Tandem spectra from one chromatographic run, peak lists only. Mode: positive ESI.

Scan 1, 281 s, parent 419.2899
256.9875	35
306.8969	33
323.9173	113
357.8654	30
361.9085	135
362.8854	999
363.9137	134

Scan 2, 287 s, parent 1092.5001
335.8492	66
344.8436	48
391.8859	341
392.8839	40
446.0078	68
447.9442	999
448.1215	69
448.9232	193

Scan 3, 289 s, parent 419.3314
319.1154	67
344.9884	33
360.8967	123
361.8343	110
362.8597	999
363.1383	36
363.9066	88
371.0217	55
374.9281	156
388.9231	41
398.9905	32
400.1787	47

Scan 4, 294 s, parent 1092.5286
335.8218	65
344.8292	45
391.8654	311
392.8167	63
445.9443	76
447.9095	999
448.9207	225

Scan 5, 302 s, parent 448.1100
389.8922	109
391.8166	999
392.8601	192
393.8672	44
418.8495	31

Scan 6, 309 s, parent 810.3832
447.9296	360
448.8079	149
565.6229	167
595.1381	445
608.0531	203
611.9963	135
612.2643	158
613.0389	999
613.2148	256
614.1611	400
772.9916	120
790.3923	131
792.1983	114
792.9824	104

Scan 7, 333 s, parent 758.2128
448.0015	270
561.0101	338
561.9225	466
651.9436	392
720.9352	412
721.9506	897
722.1904	380
722.9940	555
723.9056	361
724.1285	425
738.2399	484
738.9013	326
740.0493	999
741.1777	263

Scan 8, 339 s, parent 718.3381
647.9549	111
648.9253	54
670.9897	62
671.9897	41
672.9561	38
673.9490	999
674.9445	380
675.8923	117
676.8812	33
689.9612	442
691.0020	174
691.8990	62
699.9395	170
700.9608	115

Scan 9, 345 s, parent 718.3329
360.7720	227
400.8657	270
420.8965	221
494.9232	450
554.0223	298
593.0842	441
601.8181	241
645.8658	227
660.9910	313
670.8348	345
699.2516	999
700.1348	500
702.0333	289
702.2437	721

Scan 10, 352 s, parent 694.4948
355.9279	127
373.6864	49
374.8340	113
400.7193	52
512.8761	56
513.9542	999
514.9580	230
536.0386	109
537.0426	79
553.9528	65
555.0544	64
675.0364	49
676.1180	495
677.1815	213

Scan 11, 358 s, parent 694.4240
418.8804	673
419.0903	956
420.9986	638
422.9289	821
434.3971	539
537.0534	424
554.9626	537
657.1002	853
658.0176	923
658.2195	376
660.2705	481
674.9672	999
676.1788	502
677.0581	469

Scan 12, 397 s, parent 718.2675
212.9593	160
518.9592	107
539.8968	148
654.9601	102
671.0391	275
675.9238	354
682.2792	203
683.8991	125
690.9192	171
691.8972	89
698.0248	90
699.9794	653
700.9599	999
701.9511	252

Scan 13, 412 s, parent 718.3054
645.9078	38
647.9663	161
648.9590	62
673.9724	999
674.9281	380
675.9628	117
689.9908	369
690.9814	148
691.9736	49

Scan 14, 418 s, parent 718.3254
382.9911	72
629.0217	74
646.8903	104
647.9288	67
648.8900	72
651.0221	68
673.9140	999
674.9431	360
675.8620	85
689.8824	211
690.9627	233
692.0002	84
699.1599	91
702.0120	179

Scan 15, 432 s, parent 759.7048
553.9859	34
653.1014	56
668.1236	194
669.1013	83
670.0759	46
696.1368	37
697.1176	999
698.1261	488
699.1130	118
715.1283	67
740.2543	61
741.1445	66
742.2081	98
743.1803	44

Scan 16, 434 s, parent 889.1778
384.9908	180
385.9969	38
438.0340	31
440.0291	39
453.9573	77
454.9880	44
456.0335	999
457.0028	161
472.0276	66
525.1335	63
869.3114	62
870.1021	57
871.2769	82
872.0541	40

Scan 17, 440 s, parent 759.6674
518.8669	80
561.0066	78
585.1178	92
639.1802	84
668.0726	111
669.0440	158
697.0746	999
698.0365	503
699.0941	204
715.0712	99
740.1799	129
741.1465	217
742.1429	140
743.3671	82

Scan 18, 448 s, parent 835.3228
418.9864	440
420.0202	252
438.0190	258
755.3508	206
773.2174	503
773.4114	290
774.3154	509
789.3006	238
790.3199	468
791.3434	815
792.2781	999
816.2085	186
817.2693	209
818.2266	196

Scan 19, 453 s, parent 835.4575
437.9528	103
488.8656	94
729.3362	101
750.1162	135
754.2244	133
772.2701	155
790.2847	999
791.2033	768
792.2507	851
800.3971	104
816.0255	137
816.2496	97
817.4850	98
818.1602	172

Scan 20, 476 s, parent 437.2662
242.7723	103
302.9584	999
391.9267	55
418.1761	179
419.0218	254
419.9279	353

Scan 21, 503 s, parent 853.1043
420.0203	40
436.9510	149
437.9843	999
439.0004	234
833.2335	30
835.3290	41

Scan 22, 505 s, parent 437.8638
168.8342	129
204.8345	310
209.8327	999
222.9907	427
283.0845	200
302.8884	300
315.1153	167
337.0830	96
376.1779	179
376.9951	176
394.0517	47
399.9891	106
419.9904	227
420.9053	134

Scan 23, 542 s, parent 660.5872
220.9280	401
273.0332	347
318.1341	601
334.8664	326
442.3031	389
493.0843	337
503.0477	593
564.9860	566
599.1469	868
623.5205	704
641.2412	459
642.1238	999
643.0947	664
643.2968	489

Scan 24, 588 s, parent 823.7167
368.9414	128
422.9550	239
423.9160	157
477.0351	217
569.1063	231
623.1641	999
624.0707	144
677.1818	250
695.2370	160
697.3474	116
751.3088	436
752.2017	177
769.2529	816
770.2828	330

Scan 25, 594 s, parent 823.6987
526.0219	669
568.9972	446
654.3971	439
668.0221	376
685.3967	460
734.1471	372
742.0851	999
761.2593	593
769.2459	369
796.6277	761
804.4012	670
805.1160	620
806.1672	404
806.5096	408

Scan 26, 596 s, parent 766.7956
211.0084	74
291.1369	131
384.8685	97
544.1355	74
662.3923	79
683.2747	216
705.3057	80
706.2923	117
720.2758	75
748.6132	176
749.3982	999
749.9880	171
750.3659	406
751.3828	157

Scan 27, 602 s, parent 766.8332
299.0227	237
361.8966	205
410.0219	254
499.1780	220
544.2117	444
556.9022	209
604.1180	282
664.1783	212
678.3202	197
683.1301	384
688.4910	261
749.2211	999
749.3998	626
750.3608	412

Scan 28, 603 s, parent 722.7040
287.7778	167
318.9218	236
411.0218	142
531.2773	161
580.3030	170
583.2191	137
661.2208	113
703.8991	112
704.9625	157
705.3708	999
706.0844	142
706.2968	308
707.2112	137
719.9283	160

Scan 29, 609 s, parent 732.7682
222.9278	248
310.9908	277
328.9279	247
346.0531	359
406.9278	294
451.8033	259
499.9594	498
547.1420	999
653.3970	360
670.2723	275
680.1467	225
698.3029	219
705.2717	273
714.2695	566

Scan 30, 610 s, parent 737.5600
377.1903	701
480.0919	999
480.9951	493
558.4423	573
584.2407	500
625.8683	460
628.3830	515
673.1783	725
675.0531	383
700.3037	699
701.1470	526
702.2520	667
718.5540	417
719.3625	666

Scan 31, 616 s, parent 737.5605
348.9478	438
435.9910	297
440.8157	321
478.3029	431
480.1577	511
538.3683	323
543.2410	425
576.5219	391
616.3658	272
657.2316	999
671.4597	455
719.3821	520
720.4273	602
721.0546	360

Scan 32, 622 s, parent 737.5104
393.2092	358
397.3361	490
411.2719	792
480.1616	777
481.1919	999
513.9609	343
544.1467	402
580.1469	322
598.2117	398
657.1500	624
670.6793	371
688.6156	419
718.4861	478
719.3939	425

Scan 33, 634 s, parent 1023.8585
569.1376	429
570.1516	380
623.2067	574
624.2014	462
677.3149	525
769.3272	814
770.2892	578
823.3997	999
824.3931	769
878.4728	281
951.3895	407
952.4243	409
969.4440	593
970.4252	645

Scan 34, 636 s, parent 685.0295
503.0827	40
593.2276	30
648.5054	35
649.4319	43
666.6032	999
667.6263	340
668.2432	37
668.5682	240

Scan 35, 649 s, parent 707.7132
255.9908	245
286.8972	275
306.0218	253
316.0528	250
335.8676	261
339.0843	304
369.2729	565
525.0520	999
582.5223	251
626.2309	265
636.3672	264
679.5845	221
688.3124	309
689.4615	332

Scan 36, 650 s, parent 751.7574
250.0844	460
341.2405	463
426.8597	539
442.8032	428
540.4364	485
542.0222	475
542.5532	416
553.5670	555
572.4285	668
589.5553	672
650.0223	652
726.8932	470
732.2653	866
734.2653	999

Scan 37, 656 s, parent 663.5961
300.0843	285
327.0571	312
375.9906	285
406.0453	295
425.1157	289
467.1272	999
495.1655	731
497.9285	242
603.9600	282
607.3245	713
608.2985	710
610.2705	443
616.0530	274
618.3033	297

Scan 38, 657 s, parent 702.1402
282.0999	72
503.0744	177
643.4117	105
646.6151	142
664.5351	76
665.6208	91
666.5450	61
682.5592	999
682.7850	119
683.5103	264
683.7375	156
684.6080	193
685.3500	190
686.4733	78

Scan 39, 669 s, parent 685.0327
282.1221	69
648.5858	104
649.6323	35
666.6214	999
667.5999	538
668.6689	102

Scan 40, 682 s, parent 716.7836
220.9234	78
274.8991	104
310.9721	134
415.0450	93
502.2430	64
503.1183	999
504.0753	165
577.3721	76
633.3347	71
654.3042	65
688.5245	68
697.1785	81
699.5334	77
700.3714	105

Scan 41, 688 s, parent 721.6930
328.9283	388
404.9615	406
423.1178	360
481.3377	327
525.0509	999
623.2719	404
640.2327	458
641.3486	450
656.0546	278
702.6143	675
703.1576	494
703.6145	642
704.3708	435
712.8344	366

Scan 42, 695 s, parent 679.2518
415.1767	30
438.9663	31
460.9927	115
576.1753	33
591.3656	34
597.2223	114
597.7103	43
598.2171	325
598.9823	62
599.2195	45
605.4592	44
647.4719	54
677.4318	999

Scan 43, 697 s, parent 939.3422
467.1315	165
468.1472	80
479.0443	195
480.0997	270
481.0919	999
482.1461	165
495.1922	66
654.4555	75
655.4355	159
656.3886	66
851.6570	69
919.5961	63
921.5781	54
922.3872	82

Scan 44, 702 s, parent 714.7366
433.1706	98
640.3888	331
641.3246	234
695.2704	50
695.4523	39
696.3998	999
697.0487	67
697.3701	318
698.3900	43

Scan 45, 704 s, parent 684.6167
282.2257	34
353.1331	124
648.5870	108
649.6740	39
666.5912	999
667.6131	528
668.6205	58

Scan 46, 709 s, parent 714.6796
311.0175	72
414.1916	80
415.1049	61
433.1667	158
482.0282	73
640.2521	183
641.0702	95
641.2750	155
695.3761	133
695.8407	104
696.3499	999
696.8827	113
697.3838	176
698.4285	113

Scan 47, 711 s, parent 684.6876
648.5944	121
649.7007	51
666.6208	999
667.6228	511
668.6578	84

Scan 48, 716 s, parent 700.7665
634.6878	33
635.5267	34
646.6371	38
664.2432	41
664.6136	142
665.5744	106
681.3331	71
681.5830	77
682.5757	999
682.7498	139
683.6143	381
683.8192	33
684.6470	120

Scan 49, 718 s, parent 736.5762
369.0949	556
417.2093	342
480.1268	697
481.1546	842
538.3707	574
556.3571	353
573.3655	392
574.4893	446
621.2096	330
647.3715	381
702.6416	450
717.3885	433
718.5239	999
719.3524	388

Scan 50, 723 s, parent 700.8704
282.1281	71
389.1465	34
646.6021	52
664.5631	176
665.5854	68
681.5722	121
682.6166	999
683.2621	60
683.6191	341
684.5776	133

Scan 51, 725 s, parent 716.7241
317.8656	560
335.0843	526
574.4762	564
575.3745	959
575.5640	495
577.3967	999
586.3660	483
635.0629	918
657.1157	478
688.5211	953
688.6967	646
689.4140	737
690.5549	504
699.3323	679

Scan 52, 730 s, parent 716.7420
231.1467	403
489.1758	544
545.2074	498
563.9905	562
575.5346	850
577.2581	570
604.2720	519
605.5854	451
635.0324	365
670.3730	999
682.3655	577
689.4908	372
697.6428	368
699.5121	770

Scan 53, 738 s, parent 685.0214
282.0829	33
630.6356	36
648.5264	71
666.6229	999
667.6230	465
668.5046	104

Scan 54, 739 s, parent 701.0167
646.6414	40
664.6194	210
665.6202	122
681.5790	115
682.6465	999
683.5798	463
684.5771	133

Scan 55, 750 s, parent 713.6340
430.9584	274
431.1787	253
432.0328	183
433.1090	999
449.2405	193
457.2607	335
458.1350	204
466.1269	177
632.3984	169
655.2093	157
693.5534	174
694.5443	287
695.4468	183
696.3568	375

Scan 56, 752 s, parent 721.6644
371.1625	285
397.0647	999
411.2072	213
547.4280	341
583.3028	615
637.3835	225
639.0910	338
663.2979	289
672.5219	438
702.5601	320
703.3952	370
703.5552	404
704.5128	499
705.5533	265

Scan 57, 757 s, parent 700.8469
646.5345	47
647.4822	41
664.5771	167
665.5018	72
681.7737	31
682.6273	999
683.6050	598
684.6301	104

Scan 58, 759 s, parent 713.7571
283.2090	372
284.0589	144
414.0551	196
431.1368	225
433.0147	999
434.0994	136
457.2027	218
458.2157	142
544.0831	120
572.2329	248
575.2410	141
650.3380	122
696.1504	272
697.3198	192

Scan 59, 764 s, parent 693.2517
365.1675	120
393.0699	197
411.0774	97
461.0614	187
462.0898	80
579.1682	613
580.1431	999
581.1147	202
610.8646	74
611.2294	965
612.2125	912
613.1943	322
674.5039	80
688.3939	67

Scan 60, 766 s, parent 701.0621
282.2034	31
646.6476	34
647.6526	30
664.5740	146
665.6170	67
681.5959	33
682.6123	999
683.5820	507
684.6012	120

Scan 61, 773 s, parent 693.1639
365.0745	105
366.0626	256
393.1391	999
394.1733	200
396.0529	139
411.0868	248
413.0864	99
592.1156	109
651.1157	111
673.3790	315
674.3992	141
674.6439	110
677.3627	104
691.4474	140

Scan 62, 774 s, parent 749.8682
341.0612	116
668.8975	33
702.5098	34
705.4841	34
709.2993	999
710.2086	77
730.4222	58
731.5166	54

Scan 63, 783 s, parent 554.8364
226.1157	131
270.0469	310
283.0848	221
296.0844	346
297.3339	292
298.1803	889
299.1470	114
311.2057	999
311.9417	164
357.8102	106
410.0227	130
508.0530	162
510.2759	275
535.3056	195

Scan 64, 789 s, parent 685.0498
282.1759	60
648.5640	96
649.6311	53
650.6076	32
666.6282	999
667.6011	546
668.5693	194

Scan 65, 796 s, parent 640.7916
234.9908	273
274.3032	171
283.1108	999
283.9594	270
311.2095	197
358.1155	258
439.9631	203
470.0845	145
502.3654	202
511.2405	200
528.1354	308
535.2408	143
550.2094	161
592.4598	226

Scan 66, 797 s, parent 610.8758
283.1365	999
284.1091	102
311.0608	211
312.9966	160
338.9903	105
354.2095	95
370.9648	152
442.8030	152
530.2302	548
565.2090	98
566.3341	90
575.6160	150
576.4280	265
593.2156	237

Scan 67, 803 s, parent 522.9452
268.1469	66
270.1818	936
271.1301	299
272.2708	54
296.3029	102
298.1678	999
298.9814	176
299.3084	199
300.9277	42
367.2728	73
409.3333	39
477.1706	82
506.8357	172

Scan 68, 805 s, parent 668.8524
283.1436	816
284.1145	156
311.1319	999
312.1882	239

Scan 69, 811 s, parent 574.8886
259.0997	208
263.1022	51
264.2075	46
276.0745	113
280.2219	282
281.0690	58
376.1286	110
377.1989	55
394.0856	64
538.3672	583
539.1929	77
539.4075	201
556.3879	999
557.4288	505

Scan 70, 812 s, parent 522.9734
268.0530	260
270.1940	999
271.1487	236
298.1327	926
299.0468	88
299.3690	134
311.2393	51
322.1466	121
507.0849	182
507.4715	54

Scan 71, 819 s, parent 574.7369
259.0140	419
260.0220	334
276.1188	213
277.1282	313
281.1227	206
394.1692	336
510.4557	306
538.2843	550
538.5687	304
540.3837	364
556.3739	999
557.1783	265
557.4353	393
559.1849	362

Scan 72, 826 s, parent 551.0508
282.8965	59
296.0541	77
297.1465	34
298.2331	999
299.1718	255
300.0844	62
386.9641	45
433.1472	94
467.0874	34
468.2415	46
479.2338	66
505.3032	109
535.3339	39

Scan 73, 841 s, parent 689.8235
269.0496	265
277.9589	150
305.0845	296
349.9595	143
489.0842	279
505.1465	171
516.0843	314
607.3969	424
608.0846	191
622.3281	999
622.6591	251
623.3659	156
651.3347	170
672.2178	240

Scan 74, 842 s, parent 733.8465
233.9908	883
311.2716	428
483.2409	475
531.2410	350
547.4978	663
554.4122	705
600.0231	679
600.3141	346
649.8461	999
664.2718	389
692.4908	484
701.3969	455
715.5907	480
715.8727	329

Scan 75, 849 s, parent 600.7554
264.2407	90
271.0219	51
282.1083	115
499.2094	78
531.1790	73
541.2722	76
543.5220	56
547.5273	57
554.2102	105
565.3976	92
582.4746	999
583.1211	85
583.5090	386
583.6379	112

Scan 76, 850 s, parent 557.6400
282.0831	199
285.1154	317
320.0218	860
371.0529	999
439.2093	519
471.1151	337
512.5177	108
538.3653	380
547.2086	405

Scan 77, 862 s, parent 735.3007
385.1104	220
386.1278	70
501.1971	819
502.1288	251
503.2590	65
518.1918	83
519.1940	440
520.2391	191
533.1620	75
652.5516	65
653.2993	999
654.3213	433
655.3470	77
731.4976	68

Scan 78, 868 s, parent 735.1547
386.1741	214
405.0330	196
420.9906	214
502.2598	894
503.0899	344
519.1159	198
520.2543	285
520.8674	212
548.0218	237
615.4594	244
641.2803	408
653.2896	249
654.2997	954
733.5728	999

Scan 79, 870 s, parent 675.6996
319.8134	233
336.2439	373
339.0938	239
389.9905	362
476.0728	479
541.2408	286
541.5095	295
542.0844	320
542.3346	658
545.3032	384
593.2615	556
629.3656	999
642.9904	280
657.2764	698

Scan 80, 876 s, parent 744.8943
551.1394	30
607.3206	240
608.2237	118
663.3344	999
664.3605	581
665.4244	222
666.4261	46

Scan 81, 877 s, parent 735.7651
533.1963	61
653.3892	999
654.2965	550
655.3488	109

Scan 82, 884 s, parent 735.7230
516.1237	48
533.1627	65
534.0369	60
653.1187	164
653.4058	181
653.5508	66
653.9966	82
654.3492	999
655.2975	247
656.3618	69
716.4681	31
717.4725	48
733.4660	48

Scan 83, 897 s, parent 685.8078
352.9652	633
370.9282	470
382.1164	436
391.1156	518
430.1006	623
459.8660	486
513.2076	692
527.2720	509
573.3342	374
601.8656	386
607.2178	649
616.4443	999
649.6125	347
684.2725	534

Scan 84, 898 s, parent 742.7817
607.3496	174
608.2717	150
663.3845	999
664.0068	44
664.3571	546
665.3089	50

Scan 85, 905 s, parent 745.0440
463.2091	41
465.2094	36
489.2720	36
511.2101	35
518.2095	32
553.2094	36
607.3547	92
608.0092	92
608.2297	105
663.3171	270
664.3782	999
665.3407	158
727.6159	65
743.4611	105

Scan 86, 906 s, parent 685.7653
304.8343	599
371.1467	441
371.8969	811
426.2719	471
442.8966	735
471.8024	435
488.0218	895
488.2144	693
601.8790	487
617.3967	585
618.3973	595
666.6400	887
667.4435	999
668.3697	515

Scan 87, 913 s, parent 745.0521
455.0843	72
552.1268	64
603.4392	227
603.7218	92
607.2147	119
608.3573	149
663.4107	198
664.3759	999
665.3431	304
667.3049	88
677.4283	103
721.9922	102
726.3605	88
743.3799	79

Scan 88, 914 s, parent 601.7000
308.1157	108
327.0533	62
346.8972	94
349.0369	999
350.0054	149
414.9904	67
433.0175	71
459.1037	197
460.1983	69
486.3966	78
511.4624	46
546.2406	81
584.3033	81
585.3350	85

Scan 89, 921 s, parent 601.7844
264.9595	213
312.0488	63
347.0538	367
348.8266	999
349.0840	639
368.9580	134
459.0534	460
459.3692	679
460.0639	581
517.1786	421
543.3604	70
570.4102	511
583.3950	113
600.2395	109

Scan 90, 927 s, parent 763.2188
530.2042	411
546.0222	119
547.2288	207
548.2715	125
548.8347	135
568.9908	102
643.5530	126
664.4301	109
681.1219	258
681.4161	127
681.9246	212
682.3391	999
683.0107	224
683.4172	477

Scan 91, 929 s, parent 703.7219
324.1156	656
409.1125	375
431.2153	736
445.9327	635
461.2729	617
503.3657	482
569.3401	999
569.4576	386
571.2098	414
635.3997	553
642.4907	596
672.4015	389
684.3399	786
685.2885	797

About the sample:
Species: Fungi
Mass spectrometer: amaZon X
Preparation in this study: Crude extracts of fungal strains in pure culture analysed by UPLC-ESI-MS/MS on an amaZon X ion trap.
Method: UPLC-ESI-MS/MS, amaZon X
Setting: root endosphere isolate
Material: crude extract of pure fungal culture
Data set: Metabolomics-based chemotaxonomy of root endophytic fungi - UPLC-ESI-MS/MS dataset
